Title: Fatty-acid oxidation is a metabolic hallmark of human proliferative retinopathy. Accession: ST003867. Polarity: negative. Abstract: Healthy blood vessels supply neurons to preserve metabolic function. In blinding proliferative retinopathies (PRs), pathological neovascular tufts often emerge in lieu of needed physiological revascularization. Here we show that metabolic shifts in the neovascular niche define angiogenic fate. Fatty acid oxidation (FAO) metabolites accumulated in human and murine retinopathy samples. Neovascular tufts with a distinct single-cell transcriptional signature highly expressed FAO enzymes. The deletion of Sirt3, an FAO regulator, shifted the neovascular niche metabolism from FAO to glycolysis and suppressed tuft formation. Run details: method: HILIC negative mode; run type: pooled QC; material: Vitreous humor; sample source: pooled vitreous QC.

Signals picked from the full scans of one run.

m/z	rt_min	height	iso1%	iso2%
129.019	7.24	4.0e5	-	-
212.065	7.25	3.0e5	-	-
172.950	7.25	1.9e5	-	-
141.012	7.25	1.5e5	-	-
133.014	7.26	7.0e5	-	-
142.999	7.27	2.2e5	-	-
172.950	7.27	2.0e5	-	-
147.030	7.28	6.6e5	-	-
71.014	7.28	4.5e5	4	-
99.009	7.28	1.4e6	-	-
115.004	7.29	1.5e6	-	-
89.024	7.30	1.6e6	-	-
105.019	7.31	1.1e6	-	-
205.036	7.31	1.8e5	-	-
108.996	7.32	1.1e6	-	-
172.965	7.32	2.2e5	-	-
212.086	7.33	2.9e5	-	-
135.030	7.33	8.2e5	-	-
163.025	7.34	3.3e5	-	-
135.019	7.34	2.9e5	-	-
134.018	7.34	1.0e6	-	-
105.019	7.34	1.0e6	-	-
135.030	7.36	1.0e6	5	-
71.014	7.36	5.0e5	-	-
142.999	7.36	1.8e5	-	-
212.067	7.37	2.7e5	-	-
108.996	7.37	1.1e6	-	-
172.950	7.37	2.0e5	-	-
175.037	7.37	1.6e5	-	-
142.999	7.38	1.5e5	-	-
105.019	7.38	1.1e6	-	-
112.040	7.38	6.6e5	4	-
142.021	7.38	5.8e5	-	-
89.024	7.39	1.6e6	-	-
99.045	7.39	1.2e6	-	-
190.018	7.39	1.5e5	-	-
112.040	7.40	6.3e5	-	-
143.035	7.40	2.0e5	-	-
99.045	7.40	1.5e6	-	-
142.999	7.40	2.2e5	-	-
212.085	7.41	3.0e5	-	-
105.019	7.43	1.3e6	-	-
357.062	7.43	2.9e5	21	-
115.040	7.43	2.6e5	-	-
149.009	7.44	2.7e5	-	-
175.061	7.45	2.0e5	-	-
325.097	7.45	1.5e5	-	-
129.019	7.46	3.6e5	-	-
175.036	7.46	1.7e5	-	-
173.082	7.47	2.2e5	-	-
172.952	7.48	2.0e5	-	-
172.951	7.49	2.4e5	-	-
105.019	7.49	1.2e6	-	-
87.045	7.49	7.3e5	-	-
212.065	7.49	3.1e5	-	-
142.999	7.49	2.1e5	-	-
108.996	7.51	1.0e6	-	-
89.025	7.51	1.1e6	-	-
73.029	7.52	8.5e5	-	-
175.061	7.53	6.2e5	-	-
408.284	7.54	2.7e5	-	-
451.307	7.54	1.6e5	-	-
175.035	7.54	2.0e5	-	-
212.065	7.54	2.9e5	-	-
131.035	7.55	1.3e6	-	-
73.029	7.55	1.2e6	5	-
212.086	7.55	2.7e5	-	-
486.316	7.55	2.1e5	-	-
172.951	7.57	2.3e5	-	-
88.048	7.57	1.5e5	-	-
119.035	7.57	2.7e5	-	-
239.092	7.59	2.0e5	-	-
175.036	7.59	1.9e5	-	-
172.950	7.61	2.2e5	-	-
138.971	7.61	4.9e5	-	-
212.067	7.61	3.1e5	-	-
172.951	7.61	2.7e5	-	-
175.037	7.61	2.2e5	-	-
108.996	7.62	1.1e6	-	-
129.019	7.63	7.4e5	-	-
142.999	7.63	1.8e5	-	-
119.017	7.64	5.3e5	-	-
205.072	7.64	1.9e5	-	-
118.999	7.65	3.7e5	-	-
209.030	7.65	1.3e6	7	-
108.996	7.65	1.1e6	-	-
129.019	7.66	9.5e5	7	-
119.017	7.67	5.0e5	-	-
85.029	7.68	4.1e5	-	-
105.019	7.68	1.2e6	-	-
108.996	7.68	1.1e6	-	-
129.019	7.68	9.0e5	-	-
175.050	7.68	2.0e5	-	-
89.024	7.70	1.4e6	-	-
172.950	7.70	2.4e5	-	-
117.019	7.71	7.0e5	-	-
105.019	7.71	1.1e6	-	-
89.025	7.72	1.4e6	-	-
175.037	7.72	1.6e5	-	-
142.020	7.74	6.2e5	-	-
175.036	7.74	1.8e5	-	-
89.024	7.75	1.4e6	-	-
212.065	7.75	2.9e5	-	-
96.960	7.76	6.7e5	-	-
117.019	7.77	6.1e5	-	-
108.996	7.77	1.0e6	-	-
172.951	7.77	2.5e5	-	-
142.999	7.77	1.7e5	-	-
142.021	7.78	4.8e5	-	-
172.951	7.78	2.3e5	-	-
175.036	7.80	1.6e5	-	-
212.067	7.80	2.4e5	-	-
101.024	7.81	3.0e5	-	-
127.077	7.82	4.3e5	11	-
178.963	7.82	2.7e5	-	-
165.041	7.83	7.3e5	-	-
143.035	7.83	2.9e5	-	-
118.942	7.83	2.5e5	-	-
118.999	7.84	1.8e5	-	-
97.959	7.84	1.7e5	-	-
99.045	7.84	1.6e5	-	-
191.020	7.84	1.4e5	-	-
95.980	7.84	4.9e5	-	-
194.928	7.85	3.4e5	-	-
129.019	7.85	2.6e5	-	-
216.909	7.85	2.5e5	-	-
200.945	7.85	1.6e5	-	-
208.935	7.85	2.5e5	-	-
145.014	7.85	4.4e5	-	-
101.024	7.85	4.2e5	-	-
89.024	7.86	1.5e6	-	-
115.004	7.86	7.8e5	-	-
142.999	7.86	2.2e5	-	-
175.036	7.86	1.7e5	-	-
122.025	7.88	2.5e5	-	-
108.996	7.89	9.4e5	-	-
166.015	7.90	3.7e5	-	-
175.035	7.90	1.9e5	-	-
89.024	7.92	1.5e6	5	-
105.019	7.92	1.2e6	-	-
117.019	7.92	6.2e5	-	-
122.025	7.92	3.9e5	-	-
212.064	7.93	2.9e5	-	-
172.951	7.93	2.7e5	-	-
212.067	7.93	2.4e5	-	-
119.017	7.94	5.0e5	-	-
212.086	7.94	3.0e5	-	-
172.966	7.94	3.0e5	-	-
108.996	7.95	1.0e6	-	-
172.952	7.95	2.9e5	-	-
89.024	7.99	1.3e6	-	-
108.996	8.00	1.0e6	-	-
175.036	8.00	1.8e5	-	-
117.019	8.01	5.3e5	-	-
96.960	8.02	1.6e5	-	-
254.982	8.03	7.3e5	-	-
172.950	8.05	2.9e5	-	-
89.025	8.06	1.1e6	-	-
115.004	8.07	6.3e5	-	-
105.019	8.07	1.1e6	-	-
142.999	8.07	1.7e5	-	-
254.020	8.07	1.6e5	-	-
119.017	8.07	4.6e5	-	-
115.004	8.08	6.0e5	-	-
172.952	8.08	2.5e5	-	-
212.065	8.11	2.9e5	-	-
172.951	8.11	2.7e5	-	-
175.036	8.11	1.9e5	-	-
108.996	8.11	9.8e5	-	-
175.036	8.14	1.8e5	-	-
132.996	8.14	2.3e5	-	-
172.950	8.15	2.5e5	-	-
121.030	8.15	4.2e5	-	-
175.036	8.16	1.8e5	-	-
138.020	8.17	1.4e5	-	-
89.024	8.18	1.5e6	-	-
212.067	8.18	2.6e5	-	-
172.952	8.19	2.8e5	-	-
115.004	8.20	4.9e5	-	-
108.996	8.21	9.0e5	-	-
117.019	8.21	5.4e5	-	-
172.968	8.22	2.7e5	-	-
142.999	8.23	1.6e5	-	-
334.144	8.24	1.5e5	-	-
105.019	8.24	1.1e6	-	-
175.035	8.24	1.9e5	-	-
172.951	8.25	3.4e5	-	-
212.065	8.25	3.2e5	-	-
89.025	8.25	1.1e6	-	-
108.996	8.27	8.8e5	-	-
119.017	8.27	4.9e5	-	-
77.970	8.28	1.4e5	-	-
89.024	8.30	1.2e6	-	-
115.004	8.30	5.2e5	-	-
108.996	8.31	1.0e6	-	-
172.966	8.31	2.8e5	-	-
172.951	8.31	2.8e5	-	-
175.036	8.31	1.7e5	-	-
212.067	8.31	2.6e5	-	-
105.019	8.32	1.1e6	-	-
